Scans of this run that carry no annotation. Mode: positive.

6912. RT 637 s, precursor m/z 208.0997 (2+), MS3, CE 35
178.2701,1000 148.1749,625 104.3294,307 68.3702,285 206.4162,282

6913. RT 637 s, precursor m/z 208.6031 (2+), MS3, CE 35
178.2640,1000 148.1696,551 148.1923,382 74.5218,352 71.7920,336 71.3151,335

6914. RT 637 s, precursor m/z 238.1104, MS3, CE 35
208.1005,1000 51.4909,586

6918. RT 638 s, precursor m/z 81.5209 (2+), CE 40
56.9651,1000 58.5049,414 67.5101,211 79.0546,184 53.0388,166 70.0129,84 76.5156,54 132.4116,30 95.0496,28 65.1072,25

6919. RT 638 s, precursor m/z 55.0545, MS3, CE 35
52.7568,1000 51.3207,916 50.9934,910

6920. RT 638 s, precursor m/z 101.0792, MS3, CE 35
88.1383,1000 57.6364,940 72.5567,893

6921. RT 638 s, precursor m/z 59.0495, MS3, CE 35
52.0925,1000 51.8325,996 55.8499,828 53.6816,787

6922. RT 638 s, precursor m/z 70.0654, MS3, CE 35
70.0653,1000 66.2136,66 53.6094,60 63.0717,58 53.9121,54 68.4537,54 65.7736,52 52.1347,52 58.9900,51 68.4444,51

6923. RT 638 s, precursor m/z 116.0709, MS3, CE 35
54.2257,1000 73.3534,863 52.4286,808 78.9756,771

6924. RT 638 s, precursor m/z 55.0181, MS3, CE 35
52.9350,1000 50.7350,933 51.3401,829 51.5633,748

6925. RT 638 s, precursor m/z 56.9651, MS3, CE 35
56.9651,1000 56.3288,237

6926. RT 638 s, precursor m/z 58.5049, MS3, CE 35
55.0945,1000 51.5048,969 50.5788,939 50.9447,906 55.8126,870 55.7496,845 51.9657,839 51.8285,795 51.2800,760

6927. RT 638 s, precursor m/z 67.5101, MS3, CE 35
58.1507,1000 51.1055,809 57.0325,693 50.3321,684 52.3775,645 53.4682,643

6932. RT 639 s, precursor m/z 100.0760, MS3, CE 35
100.0759,1000 56.0498,536 58.4782,100 59.1960,89 61.5679,87

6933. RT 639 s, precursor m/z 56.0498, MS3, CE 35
56.0500,1000 54.1167,402 54.1524,361 52.0929,321

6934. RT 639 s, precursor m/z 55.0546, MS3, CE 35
53.1558,1000 51.3038,998 52.4195,991 52.5732,948 50.7754,851 52.4501,847

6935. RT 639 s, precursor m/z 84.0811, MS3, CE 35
84.0809,1000 56.0496,433 55.0545,66 82.0653,48 69.0571,38 67.0543,30 77.7137,28

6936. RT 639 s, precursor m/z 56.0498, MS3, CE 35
51.7288,1000 51.6894,920 51.4144,829

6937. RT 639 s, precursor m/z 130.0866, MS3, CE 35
70.1083,1000 76.5513,983 106.5228,900

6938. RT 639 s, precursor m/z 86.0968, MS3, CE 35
50.9966,1000 57.7214,990 50.2847,938 67.8393,932 69.6012,924 61.1778,855 58.1273,851 67.3753,849 60.2816,846 70.6640,844

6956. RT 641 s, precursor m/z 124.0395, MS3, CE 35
124.0397,1000 80.0496,426 78.0340,311 96.0448,86 52.4231,57 81.9874,51

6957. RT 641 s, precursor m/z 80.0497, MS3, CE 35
80.0497,1000 53.0388,179 69.2818,31 64.9761,23

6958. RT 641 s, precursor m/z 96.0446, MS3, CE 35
96.0445,1000 78.0343,186 68.0497,137

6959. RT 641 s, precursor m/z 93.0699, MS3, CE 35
77.0388,1000 91.0552,968 79.3880,930 90.4740,868 53.1673,815 71.8380,804 60.6551,760 75.9961,755 67.8605,753 75.9859,741

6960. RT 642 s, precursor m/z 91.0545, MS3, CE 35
91.0545,1000 65.0389,874

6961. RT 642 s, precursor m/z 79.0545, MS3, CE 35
65.0383,1000 60.8411,822

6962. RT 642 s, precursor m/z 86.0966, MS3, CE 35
78.5277,1000 54.4318,951

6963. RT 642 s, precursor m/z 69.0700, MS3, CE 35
66.0552,1000 54.2567,855 63.4613,838 58.3553,814 56.6302,812 56.6510,799 60.6045,796 52.9032,771 62.0858,758 51.4291,754

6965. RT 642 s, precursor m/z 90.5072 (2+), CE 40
72.0811,1000 56.9652,914 57.9351,890 115.9644,565 116.9724,469 178.2820,420 85.5208,281 97.0098,173 170.3857,164 95.6342,163

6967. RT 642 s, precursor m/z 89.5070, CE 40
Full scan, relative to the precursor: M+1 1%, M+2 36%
72.9373,1000 55.9347,247 72.0811,165 87.0044,102

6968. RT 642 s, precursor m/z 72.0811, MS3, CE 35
54.0256,1000 62.2633,905 61.3176,860

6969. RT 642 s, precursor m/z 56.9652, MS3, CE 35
53.2755,1000 56.9651,944 51.0590,805 50.3603,788 54.4999,723 52.8107,708 50.3543,702

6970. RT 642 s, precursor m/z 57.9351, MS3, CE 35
52.7564,1000 55.4500,946 52.0871,917 50.4165,861 55.5400,844

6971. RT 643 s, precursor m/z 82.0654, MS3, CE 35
55.0548,1000

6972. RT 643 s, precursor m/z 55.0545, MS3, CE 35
52.4134,1000 50.2358,949 51.9060,845

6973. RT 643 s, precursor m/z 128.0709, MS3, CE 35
56.3233,1000 81.8399,927

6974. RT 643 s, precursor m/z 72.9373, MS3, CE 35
72.9376,1000 56.8839,321 52.2636,312 57.7420,308 54.8487,304 69.4479,294 51.7554,289 64.7817,288

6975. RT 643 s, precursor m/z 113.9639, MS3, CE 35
72.9373,1000 88.1602,723 74.2915,678 53.2866,674 91.1312,657 51.1350,639 104.7170,634 97.5774,626 51.3937,626 61.0879,619

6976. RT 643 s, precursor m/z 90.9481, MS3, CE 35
72.9376,1000 75.3070,841 51.2578,687

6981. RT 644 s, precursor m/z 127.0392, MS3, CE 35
127.0393,1000 53.0386,102 73.6354,79 109.0289,79 79.0106,69

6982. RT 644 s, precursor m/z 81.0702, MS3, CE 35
53.0388,1000 79.0541,971 52.7668,766 76.9652,667

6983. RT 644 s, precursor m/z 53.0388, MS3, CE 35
51.0229,1000

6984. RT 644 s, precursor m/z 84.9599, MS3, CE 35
56.9653,1000 63.9343,292 77.6691,288 63.0425,281 50.9926,259 54.9942,254 74.1557,247 55.0478,244 73.5691,243 53.5961,239

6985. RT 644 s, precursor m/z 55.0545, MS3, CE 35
53.2909,1000 52.4685,985 53.0847,916

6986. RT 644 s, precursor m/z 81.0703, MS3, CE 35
70.1068,1000 63.1282,827

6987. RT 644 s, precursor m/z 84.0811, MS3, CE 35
80.3771,1000 74.3590,966 70.8756,945 66.4867,923 72.6989,923 56.9962,912 53.8303,896 62.1249,890 72.1389,889 54.2092,886

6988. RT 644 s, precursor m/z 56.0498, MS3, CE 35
53.4406,1000 51.8547,959 52.3747,957 52.8852,917 50.1335,890 52.2541,889 50.9182,861

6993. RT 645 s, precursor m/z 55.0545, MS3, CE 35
52.2543,1000 51.7521,929 51.2719,746 51.8451,726

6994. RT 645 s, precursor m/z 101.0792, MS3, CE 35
77.8046,1000 55.6387,841 93.5798,803 51.4638,791 65.0938,777 82.2286,761 54.0529,759 75.7523,736 52.9943,725 75.7608,716

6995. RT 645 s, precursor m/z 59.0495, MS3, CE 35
54.1030,1000 50.4737,945 51.4599,939 50.4220,820 56.7213,810 57.0291,785 51.9101,732 51.2334,729 50.6761,659 52.9212,624

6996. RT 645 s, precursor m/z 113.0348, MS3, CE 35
109.2557,1000 111.5106,995 89.1500,947 63.5890,906 55.6041,878 98.8453,861 51.4108,857 107.8533,829 62.4092,812 65.0998,812

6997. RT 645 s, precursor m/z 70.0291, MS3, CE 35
57.2665,1000 65.1274,964 63.6903,959 60.3643,931 50.6042,898 62.1669,876 56.1208,825 64.9349,809 56.1766,803 61.8909,775

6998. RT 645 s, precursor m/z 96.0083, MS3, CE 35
75.2169,1000 50.0152,987 79.8472,984 60.7731,934 64.6372,932 87.3106,917 84.7526,916 73.1469,912 71.4690,906 52.8910,902

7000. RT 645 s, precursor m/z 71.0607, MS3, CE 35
71.0608,1000 55.0295,442 56.0373,382 60.4258,324

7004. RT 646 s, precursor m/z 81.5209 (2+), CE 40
56.9650,1000 58.5049,489 67.5102,247 79.0544,148 53.0390,117 79.0184,36 76.5155,36 54.0343,24 134.9527,24

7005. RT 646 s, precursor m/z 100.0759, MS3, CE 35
100.0757,1000 56.0498,496 55.0549,123 74.7055,103

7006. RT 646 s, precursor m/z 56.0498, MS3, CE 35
56.0498,1000 52.4759,447

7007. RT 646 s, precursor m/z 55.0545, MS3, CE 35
51.0241,1000

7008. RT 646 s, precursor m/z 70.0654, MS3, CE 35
70.0653,1000 68.0502,74

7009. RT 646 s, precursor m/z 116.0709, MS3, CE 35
58.7827,1000 77.7627,907 98.7759,890 92.4021,765

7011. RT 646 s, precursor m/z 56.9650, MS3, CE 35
56.9650,1000

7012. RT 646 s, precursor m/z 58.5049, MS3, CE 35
55.0938,1000 55.6724,900 55.4973,887 52.7762,769

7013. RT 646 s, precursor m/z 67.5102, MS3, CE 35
53.2087,1000 53.6447,961

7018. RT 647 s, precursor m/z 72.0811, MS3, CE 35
72.0810,1000 55.0547,282 57.0578,256 70.0654,150 56.0498,115

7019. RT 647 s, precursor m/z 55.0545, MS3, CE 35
50.4740,1000 53.0390,934 51.7232,900

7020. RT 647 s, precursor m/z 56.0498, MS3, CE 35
56.0499,1000 51.8679,318

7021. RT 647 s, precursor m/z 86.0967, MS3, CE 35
66.0969,1000 68.9662,922 75.7491,910 64.9015,894 69.2094,882 69.3358,879 52.5894,871 64.0668,855 67.4896,839 63.8516,832

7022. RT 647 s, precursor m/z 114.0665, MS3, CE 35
62.9612,1000 91.6299,916

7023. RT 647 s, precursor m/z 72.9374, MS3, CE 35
72.9378,1000 62.6800,675 57.9030,662 66.6058,641 63.2064,637 66.2902,625 53.5589,620 69.9425,606 59.4709,605 67.4992,553

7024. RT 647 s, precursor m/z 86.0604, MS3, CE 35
77.4058,1000 51.8450,848 77.7741,831 74.4658,825 72.7255,805 80.6338,775 55.7905,763 66.1990,762 67.3299,742 57.7872,724

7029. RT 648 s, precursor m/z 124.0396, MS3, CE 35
124.0396,1000 80.0498,338 78.0343,231 96.0451,89 103.1498,59 73.8114,53

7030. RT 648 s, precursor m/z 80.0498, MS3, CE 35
80.0497,1000 53.0386,181 65.2066,27 73.2708,24 61.7397,23

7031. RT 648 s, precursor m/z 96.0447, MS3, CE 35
96.0445,1000 78.0341,198 68.0496,101 91.0737,49

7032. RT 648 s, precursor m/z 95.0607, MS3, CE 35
95.0607,1000 68.0497,283 54.0342,184

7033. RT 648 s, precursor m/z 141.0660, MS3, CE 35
122.1407,1000

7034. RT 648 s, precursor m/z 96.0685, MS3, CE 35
54.0344,1000 68.0495,875 81.0452,598

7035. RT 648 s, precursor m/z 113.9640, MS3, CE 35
72.9374,1000 88.6351,159 69.8670,152

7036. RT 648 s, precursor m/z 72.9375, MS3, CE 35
72.9374,1000 55.9350,494

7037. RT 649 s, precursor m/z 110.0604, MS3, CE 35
110.0605,1000 64.2496,426 88.0734,404

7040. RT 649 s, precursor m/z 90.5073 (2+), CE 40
56.9650,1000 57.9351,889 72.0810,813 115.9643,506 178.2787,468 67.5101,351 88.0048,266 60.0448,227 98.9614,223 58.5049,220

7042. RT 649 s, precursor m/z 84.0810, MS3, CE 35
84.0809,1000 56.0497,473 55.0547,76 82.0652,67 67.0548,46 61.4688,25 64.1208,24

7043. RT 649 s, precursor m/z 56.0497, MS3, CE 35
51.7738,1000

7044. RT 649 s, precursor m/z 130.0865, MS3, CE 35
61.0585,1000 116.1122,850 63.9659,794

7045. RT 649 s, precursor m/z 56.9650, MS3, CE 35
54.0387,1000 51.2089,956 53.0323,829 54.7661,767 55.2673,765 51.4254,705

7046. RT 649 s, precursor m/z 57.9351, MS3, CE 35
54.0830,1000 51.0425,832 51.1231,803 53.8279,751 51.4949,736 51.5324,724 54.6540,710 50.9059,674 52.5480,655

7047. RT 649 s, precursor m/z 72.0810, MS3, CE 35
62.4289,1000 60.7837,970 62.3650,965 65.8862,758 70.3599,752 66.4908,712

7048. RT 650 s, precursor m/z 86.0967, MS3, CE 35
75.3296,1000 82.9688,931 51.9414,912

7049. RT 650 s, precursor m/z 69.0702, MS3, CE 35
54.3491,1000

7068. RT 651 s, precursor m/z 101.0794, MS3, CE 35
56.5886,1000 67.0949,982 83.1846,917 53.0812,884

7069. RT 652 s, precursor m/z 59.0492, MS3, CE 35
55.7580,1000 53.0822,947

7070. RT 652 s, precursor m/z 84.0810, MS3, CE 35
58.7962,1000 57.8735,854 75.9946,785 66.5201,771 59.4523,759 72.3069,758 67.9986,737 57.5050,721 67.2425,719 75.2101,716

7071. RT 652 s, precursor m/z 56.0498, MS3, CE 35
51.2221,1000 52.6377,966 54.3273,951 53.7542,915 51.4415,896 53.4527,831 52.7786,737

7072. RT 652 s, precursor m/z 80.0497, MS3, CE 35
80.0495,1000 53.0391,158 62.1175,83

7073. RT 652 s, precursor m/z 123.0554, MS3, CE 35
80.0496,1000 123.0560,883 70.0101,562 68.6884,471

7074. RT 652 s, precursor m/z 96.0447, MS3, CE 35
96.0446,1000 86.4719,687

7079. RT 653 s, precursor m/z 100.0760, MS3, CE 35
100.0758,1000 56.0496,422 71.3293,86 63.1215,83 82.0658,77

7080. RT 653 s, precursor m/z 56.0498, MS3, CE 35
56.0498,1000 51.7039,354 50.4439,351 50.2401,315

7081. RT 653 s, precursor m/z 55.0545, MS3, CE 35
52.2383,1000

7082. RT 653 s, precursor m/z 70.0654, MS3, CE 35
70.0653,1000 55.9617,62 55.5892,57 51.9678,56 65.9694,54 53.6616,53 64.4071,53 61.5214,50 50.0368,49 64.2822,45

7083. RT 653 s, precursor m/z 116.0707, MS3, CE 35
73.1305,1000 63.6273,954 55.8577,936 84.7339,935 87.8857,910 56.9127,893 66.2306,865 53.4596,863 105.1623,861 52.1662,833

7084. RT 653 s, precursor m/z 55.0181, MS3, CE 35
51.7973,1000 51.4452,982 50.1807,958

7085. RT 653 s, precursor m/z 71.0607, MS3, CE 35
71.0609,1000 56.0374,974 55.0294,461

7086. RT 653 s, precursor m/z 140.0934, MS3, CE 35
140.0931,1000 71.0604,851 74.9252,829 98.8025,818 105.4710,768 83.5035,704 80.9973,667

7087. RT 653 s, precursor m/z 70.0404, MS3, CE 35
56.5410,1000 59.1926,903 64.4385,857 67.0813,833 61.0753,820 53.1187,802 66.2025,801 58.1868,801 64.7806,792 56.8903,787

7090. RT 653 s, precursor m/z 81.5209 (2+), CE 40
56.9651,1000 58.5049,381 67.5102,264 53.0389,148 79.0546,108 141.6927,26 77.4258,26 66.3486,25 57.4704,22 55.9872,22

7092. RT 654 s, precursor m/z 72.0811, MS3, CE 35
72.0810,1000 57.0578,266 55.0546,260 56.0499,157 70.0657,149

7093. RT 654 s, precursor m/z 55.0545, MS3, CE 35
50.3407,1000 51.1847,925

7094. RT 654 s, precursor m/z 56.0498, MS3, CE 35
56.0498,1000 53.1538,582

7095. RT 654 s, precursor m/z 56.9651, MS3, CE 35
56.9652,1000 51.1224,189 54.7811,177 55.0765,149 55.1951,147

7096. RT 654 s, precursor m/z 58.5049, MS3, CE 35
51.5097,1000 51.9156,927

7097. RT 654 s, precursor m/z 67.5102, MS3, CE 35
54.6421,1000 60.1472,971 52.6106,958 57.6470,955 51.7246,952 51.5108,948 52.4677,909 51.7646,898 55.9068,866 63.9162,865

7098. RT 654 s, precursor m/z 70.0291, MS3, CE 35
63.6436,1000 57.4359,991 55.1396,976 52.0118,953 64.2634,947 53.0728,905 56.6468,892 54.8176,868 52.4517,857

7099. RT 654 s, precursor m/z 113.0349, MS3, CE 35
90.7124,1000 61.8593,959 86.9804,949 91.0106,929 50.3702,915 50.2506,899 54.8892,866 54.9646,866 61.9266,866 69.4805,858

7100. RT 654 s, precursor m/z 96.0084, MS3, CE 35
78.0632,1000 50.9629,946 66.2440,939

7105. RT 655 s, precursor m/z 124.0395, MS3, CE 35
124.0394,1000 80.0497,478 78.0335,272 53.0387,76 96.0442,61 105.4893,50

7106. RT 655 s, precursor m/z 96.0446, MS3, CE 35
96.0447,1000 78.0342,229 68.0498,121 77.1866,52 88.2761,52 69.1059,48

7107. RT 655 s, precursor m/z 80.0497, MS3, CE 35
80.0497,1000 53.0386,169

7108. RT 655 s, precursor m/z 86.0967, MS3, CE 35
64.1620,1000 57.8055,956 64.3215,917 60.7334,889 77.8356,878 53.5349,850 53.7720,844 58.1834,844 83.7841,786 59.5634,776

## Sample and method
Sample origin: Homo sapiens
Acquired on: Thermo Fusion Tribrid Orbitrap
Material: feces
Extract: 80% methanol with 0.1% formic acid
This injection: treatment: defined diet; chromatography: Reversed phase; BEH C18 column (2.1 × 100 mm, 1.7 µm particle size; )
Study: Global profiling for human feces
Repository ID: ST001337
